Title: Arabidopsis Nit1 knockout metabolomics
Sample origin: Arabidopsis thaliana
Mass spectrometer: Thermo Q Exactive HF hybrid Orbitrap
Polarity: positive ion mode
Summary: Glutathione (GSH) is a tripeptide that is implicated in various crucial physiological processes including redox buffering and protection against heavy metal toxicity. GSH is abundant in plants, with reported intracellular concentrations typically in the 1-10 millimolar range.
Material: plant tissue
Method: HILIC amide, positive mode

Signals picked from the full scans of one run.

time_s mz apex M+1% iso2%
384 150.1127 1.4e6 - -
384 144.9823 1.1e6 - -
385 207.0693 1.1e6 - -
385 502.1714 1.9e6 30 -
385 385.1067 9.4e5 - -
386 492.2083 2.4e6 23 -
386 492.2443 2.3e6 28 -
386 146.0635 6.3e6 - -
386 76.0758 4.5e6 4 -
386 358.1501 4.3e6 20 -
386 116.0708 3.8e6 5 -
386 340.1607 3.1e6 12 -
386 255.1125 2.8e6 - -
386 207.0653 2.7e6 12 -
386 158.1177 2.0e6 10 -
386 278.1237 1.6e6 12 -
386 548.1914 9.6e5 - -
387 156.1133 1.1e6 - -
387 586.1472 1.0e6 33 -
387 300.1657 9.1e5 - -
387 116.1071 1.3e6 - -
388 443.1599 3.8e6 21 -
388 218.0459 2.9e6 11 5
388 163.1330 2.1e6 - -
388 84.0445 1.7e6 - -
388 231.1705 1.3e6 13 -
388 638.2164 1.0e6 32 -
388 333.1560 1.3e6 13 -
389 118.0652 1.9e6 - -
389 102.1279 1.4e6 - -
389 177.1058 2.9e6 9 5
389 197.1730 2.2e6 - -
389 194.1543 1.3e6 - -
389 266.1026 9.5e5 17 -
390 199.1886 1.2e6 - -
390 255.1584 1.0e6 - -
390 84.0445 1.5e6 - -
390 483.1648 9.6e5 23 -
391 490.2288 3.5e6 24 -
391 174.1127 2.6e6 5 -
391 518.2601 2.4e6 27 6
391 288.1081 2.4e6 16 -
391 511.1583 2.1e6 26 6
391 495.1842 1.3e6 20 -
391 130.0976 2.2e6 6 -
391 160.1333 1.0e6 - -
392 203.2233 6.7e6 11 -
392 146.1653 5.6e6 7 -
392 130.0500 5.0e6 - -
392 335.1317 2.8e6 14 -
392 351.1056 2.2e6 - -
392 285.1230 1.7e6 - -
392 358.2075 7.1e6 13 -
392 330.1762 5.5e6 12 -
392 391.0908 5.0e6 17 -
392 151.0966 1.9e6 - -
392 181.0530 1.6e6 8 -
392 460.1793 1.4e6 23 -
392 375.1169 9.3e5 - -
393 397.1726 1.9e6 - -
393 411.1880 1.7e6 - -
393 313.1499 1.3e6 14 -
393 249.0873 1.1e6 16 -
393 442.2188 4.0e6 - -
393 285.1482 3.0e6 - -
393 438.1975 2.4e6 26 9
393 129.0659 1.7e6 - -
393 88.2817 1.3e6 - -
393 147.0765 1.2e6 - -
393 441.1794 1.2e6 - -
393 175.0391 9.1e5 - -
393 96.0808 1.0e6 - -
393 73.0649 9.1e5 - -
394 494.1188 6.8e6 22 15
394 184.1157 4.8e6 9 2
394 381.1404 4.8e6 17 -
394 96.0809 4.5e6 6 -
394 234.0983 3.7e6 10 8
394 138.1279 2.8e6 - -
394 185.1234 2.5e6 - -
394 136.1122 2.2e6 11 -
394 539.1768 1.9e6 27 -
394 103.5383 1.8e6 - -
394 180.0691 1.4e6 - -
394 700.2820 1.2e6 35 -
394 103.5405 1.2e6 - -
394 133.0319 1.1e6 - -
394 352.1032 1.1e6 - -
394 63.0258 1.0e6 - -
394 323.1243 9.0e5 - -
394 436.1437 8.9e5 - -
395 202.1262 5.0e6 - -
395 464.1684 2.3e6 - -
395 160.0970 1.4e6 - -
395 196.0557 1.4e6 - -
396 358.1500 3.1e6 17 -
396 179.1068 2.0e6 13 -
396 158.0272 4.5e6 - -
396 492.2445 1.0e6 22 -
397 443.2981 3.0e6 23 -
397 339.1192 8.4e6 16 9
398 524.1769 2.0e6 25 7
398 490.1925 1.3e6 25 -
398 355.1180 1.2e6 25 -
398 411.1867 1.0e6 21 -
398 231.1341 1.9e6 10 -
398 122.0713 9.9e5 - -
399 176.0742 5.8e6 8 4
399 161.0632 2.0e6 - -
399 118.0652 1.8e6 - -
399 130.0864 1.1e6 - -
399 374.1447 9.6e5 - -
399 352.1606 6.8e6 - -
399 240.1456 6.0e6 8 -
399 145.1085 5.3e6 5 -
399 240.0716 4.1e6 7 7
399 74.0965 3.7e6 - -
399 185.0447 3.6e6 - -
399 265.1121 3.6e6 17 -
399 199.0635 3.5e6 - -
399 160.0606 3.2e6 - -
399 213.0906 3.1e6 - -
399 303.1455 3.1e6 16 -
399 240.1014 2.7e6 - -
399 84.0445 2.0e6 - -
399 191.0851 2.0e6 - -
399 196.0533 1.6e6 - -
399 198.0674 1.6e6 - -
399 148.0792 1.4e6 - -
399 380.1917 1.4e6 - -
399 147.0765 1.3e6 - -
399 84.9114 1.3e6 - -
399 741.2247 1.2e6 39 -
399 256.1393 1.2e6 - -
399 128.0707 1.1e6 - -
399 144.0657 1.1e6 - -
399 190.1075 1.1e6 - -
399 174.0221 1.1e6 - -
399 197.0631 1.0e6 - -
399 225.0760 1.0e6 - -
399 188.1282 1.0e6 - -
399 210.0611 1.0e6 - -
399 175.1192 9.6e5 - -
399 424.1821 9.4e5 - -
399 386.1450 9.0e5 - -
400 100.0758 6.8e6 - -
400 191.1432 2.4e6 14 -
400 471.1766 1.9e6 27 -
400 217.1185 1.8e6 15 -
400 335.0611 1.6e6 - -
400 560.2344 1.6e6 27 -
400 313.0854 1.5e6 - -
400 170.1176 1.5e6 - -
400 111.0918 1.3e6 - -
400 85.0649 1.2e6 - -
400 431.0015 9.4e5 - -
400 121.0860 9.3e5 - -
400 230.1525 5.2e6 - -
400 385.0535 4.5e6 17 9
400 183.1494 3.1e6 - -
400 328.1968 2.5e6 - -
400 588.2654 2.3e6 29 -
400 100.1121 1.9e6 - -
400 369.0796 1.0e6 - -
400 397.1611 8.9e5 - -
401 424.2115 6.9e6 22 -
401 87.0918 9.2e5 - -
401 457.3022 9.8e5 - -
402 384.1770 5.3e6 - -
402 339.1191 7.6e6 15 -
402 267.1109 5.5e6 11 -
402 74.0965 3.8e6 5 -
402 234.0199 2.7e6 - -
402 355.1867 2.7e6 19 -
402 129.1387 1.9e6 - -
402 338.1384 1.1e6 - -
402 255.1378 1.0e6 - -
403 276.1381 7.7e6 - -
403 125.0711 7.7e6 7 -
403 146.0635 6.9e6 7 -
403 328.1871 4.0e6 - -
403 118.0864 3.4e6 - -
403 95.0605 3.1e6 - -
403 292.1329 2.7e6 - -
403 377.0749 2.7e6 - -
403 210.0798 2.1e6 - -
403 393.1427 1.6e6 - -
403 144.0789 1.4e6 - -
403 216.1708 1.1e6 - -
403 366.1432 3.4e6 15 -
403 112.8958 3.0e6 - -
403 386.1815 2.1e6 21 -
403 385.1069 1.0e6 - -
404 100.0758 7.2e6 - -
404 181.0376 3.4e6 - -
404 112.1122 1.3e6 - -
404 72.0809 1.0e6 - -
404 132.1214 4.0e6 3 -
404 124.9228 2.5e6 - -
405 169.0739 4.8e6 7 8
405 188.0708 4.2e6 11 -
405 243.0533 1.4e6 11 -
405 103.0543 1.8e6 10 -
405 118.0652 1.8e6 - -
405 281.0092 1.5e6 11 12
405 321.0949 1.3e6 10 -
406 325.9597 2.0e6 13 22
406 409.9212 1.6e6 13 22
407 380.2184 1.4e6 24 -
407 76.0758 1.2e6 - -
407 581.1638 2.3e6 29 10
407 560.2344 1.9e6 31 -
407 76.0758 1.7e6 - -
408 299.1163 3.0e6 11 4
408 137.0632 2.8e6 - -
410 163.0901 3.8e6 8 5
411 123.9280 1.5e6 - -
411 443.0954 1.3e6 20 -
412 160.1082 5.4e6 7 -
412 174.1352 1.1e6 - -
413 208.0139 5.7e6 7 16
413 182.0580 3.5e6 7 7
413 86.0965 2.9e6 7 -
413 144.1020 2.3e6 10 -
413 291.9752 1.1e6 - -
413 556.0150 4.7e6 21 26
413 518.0592 2.1e6 22 19
413 242.0613 1.7e6 5 -
413 400.1461 1.5e6 16 -
413 238.0931 1.1e6 - -
413 438.1023 9.1e5 - -
414 123.9279 2.3e6 - -
415 307.0792 1.4e6 11 -
415 122.9193 1.5e6 - -
416 294.8434 3.8e6 5 -
416 794.6161 1.7e6 28 67
416 122.9204 1.6e6 - -
416 460.7685 7.5e6 6 -
416 544.7301 6.0e6 8 22
416 626.6933 3.7e6 10 63
416 710.6549 2.5e6 17 68
416 72.7102 1.3e6 - -
416 878.5771 1.0e6 52 -
416 378.8048 1.0e6 - -
417 201.0890 1.1e6 9 -
417 392.0747 8.9e5 - -
418 462.7663 1.5e6 - -
418 79.9898 1.4e6 - -
418 210.8824 1.4e6 - -
418 293.8488 1.2e6 - -
418 459.7737 1.1e6 - -
418 880.5753 9.7e5 25 35
418 543.7352 9.1e5 - -
418 234.1257 1.6e6 14 11
419 184.0195 1.8e6 - -
420 100.0758 5.8e6 - -
420 88.0758 5.5e6 - -
420 353.1710 2.8e6 20 -
420 245.0980 1.3e6 - -
420 147.0475 1.2e6 - -
420 391.1270 1.1e6 - -
420 164.0741 1.1e6 - -
420 146.0635 7.3e6 - -
420 119.0897 6.9e6 3 -
420 188.0508 6.5e6 8 6
420 84.0445 1.1e6 - -
420 133.0682 9.0e5 - -
421 74.0965 4.0e6 - -
421 130.0864 3.4e6 6 15
421 126.1367 3.0e6 - -
421 282.1780 2.4e6 5 -
422 291.2344 1.7e6 - -
422 128.1402 1.5e6 - -
422 86.0965 1.4e6 - -
422 102.1279 9.5e5 - -
422 474.1613 9.0e5 - -
422 222.1967 2.5e6 15 -
422 217.1185 2.3e6 14 -
422 133.1053 1.0e6 - -
423 261.1561 3.0e6 9 -
424 208.0139 5.6e6 7 14
424 441.1793 1.3e6 20 -
424 171.1129 1.2e6 - -
424 291.9753 8.9e5 - -
424 133.1053 5.2e6 3 -
425 128.1462 2.4e6 - -
425 141.0005 1.5e6 - -
425 118.0654 1.7e6 - -
425 146.0635 8.0e6 - -
425 130.0864 2.1e6 - -
425 290.0639 1.3e6 - -
425 130.0500 1.2e6 9 -
426 62.0603 2.3e6 - -
427 332.1343 4.5e6 14 3
427 392.0746 3.6e6 15 8
427 207.0654 2.2e6 12 -
427 194.1178 9.7e5 15 -
428 129.1215 2.3e6 - -
429 146.0636 7.8e6 - -
429 88.0758 6.7e6 - -
429 131.1293 3.1e6 - -
430 129.1215 6.6e6 7 -
430 74.0965 4.2e6 - -
430 208.1811 1.9e6 13 -
430 307.0793 1.9e6 12 6
430 342.1413 3.2e6 12 -
430 335.0742 2.0e6 17 9
430 380.0971 1.6e6 16 10
430 180.0881 1.4e6 3 -
430 396.1770 1.2e6 20 -
430 252.2073 2.2e6 15 -
431 146.0604 3.6e6 11 -
431 325.1398 2.8e6 19 -
431 118.0655 1.2e6 - -
432 74.0965 4.0e6 - -
432 323.0565 2.3e6 9 12
432 793.3296 1.0e6 50 14
433 100.0758 6.2e6 - -
433 576.2294 2.8e6 29 -
433 381.1773 1.0e6 18 -
433 597.1588 9.3e5 32 -
433 386.1306 3.5e6 15 8
433 224.0776 2.8e6 7 10
433 146.0813 2.7e6 7 -
434 256.2022 1.8e6 15 -
434 303.1932 1.6e6 15 -
434 146.0635 8.3e6 - -
434 578.2452 1.4e6 27 -
435 328.1970 1.2e6 15 -
435 217.1185 5.6e6 9 -
435 74.0965 4.0e6 - -
435 282.1200 3.4e6 11 -
435 255.0744 1.0e6 9 -
437 522.2009 3.1e6 17 -
437 133.0320 3.0e6 - -
438 70.0653 5.8e6 5 -
438 118.0686 4.8e6 6 -
438 158.0612 4.5e6 6 4
438 271.1512 4.1e6 10 6
438 439.2191 2.5e6 20 -
438 300.1658 1.1e6 10 -
439 305.1210 6.3e6 12 -
439 255.0978 4.4e6 14 -
439 422.1661 3.5e6 19 -
439 123.0554 1.8e6 - -
439 279.1110 1.1e6 - -
439 100.0758 6.0e6 - -
439 250.1474 3.2e6 11 -
439 288.1044 1.7e6 12 -
439 203.1029 1.2e6 - -
440 74.0965 3.8e6 - -
440 72.0809 3.8e6 - -
440 432.1868 3.3e6 21 -
440 443.0954 2.8e6 17 5
440 84.0445 1.2e6 - -
440 241.0587 1.1e6 - -
440 134.0813 9.8e5 - -
441 146.1653 7.5e6 - -
441 409.1109 7.3e6 19 -
441 309.0408 4.8e6 10 10
441 74.0965 4.5e6 - -
441 246.1339 3.9e6 13 -
441 225.0759 2.2e6 13 -
441 131.1293 1.5e6 - -
441 207.0653 1.1e6 - -
441 293.0667 1.0e6 - -
441 244.2134 6.1e6 12 -
442 263.0531 6.4e6 10 8
442 247.0791 1.5e6 - -
443 197.0326 6.6e6 6 7
443 181.0585 5.4e6 6 -
443 188.1106 9.2e5 - -
443 254.0428 9.1e5 - -
443 141.0660 6.7e6 8 -
443 260.0535 5.7e6 9 7
443 284.0899 4.0e6 13 8
443 492.1484 3.5e6 18 10
443 380.0780 3.4e6 14 10
443 413.0485 2.3e6 13 -
443 375.0926 2.2e6 19 -
443 244.0795 1.7e6 10 -
443 116.0707 1.4e6 - -
443 175.1192 1.3e6 9 -
443 332.1343 1.3e6 12 12
443 268.1159 1.3e6 12 -
443 170.0926 1.0e6 - -
443 111.0554 1.0e6 - -
443 227.0431 9.2e5 - -
443 476.1745 1.7e6 21 -
443 234.0200 1.6e6 - -
443 160.0970 1.2e6 - -
443 364.1040 1.1e6 14 -
445 212.1761 2.0e6 12 -
445 233.0248 7.8e6 - -
445 253.0588 5.2e6 10 7
445 237.0848 1.7e6 10 -
445 215.1021 1.4e6 - -
446 118.0864 5.3e6 - -
446 180.0868 4.6e6 7 -
446 131.1293 3.1e6 - -
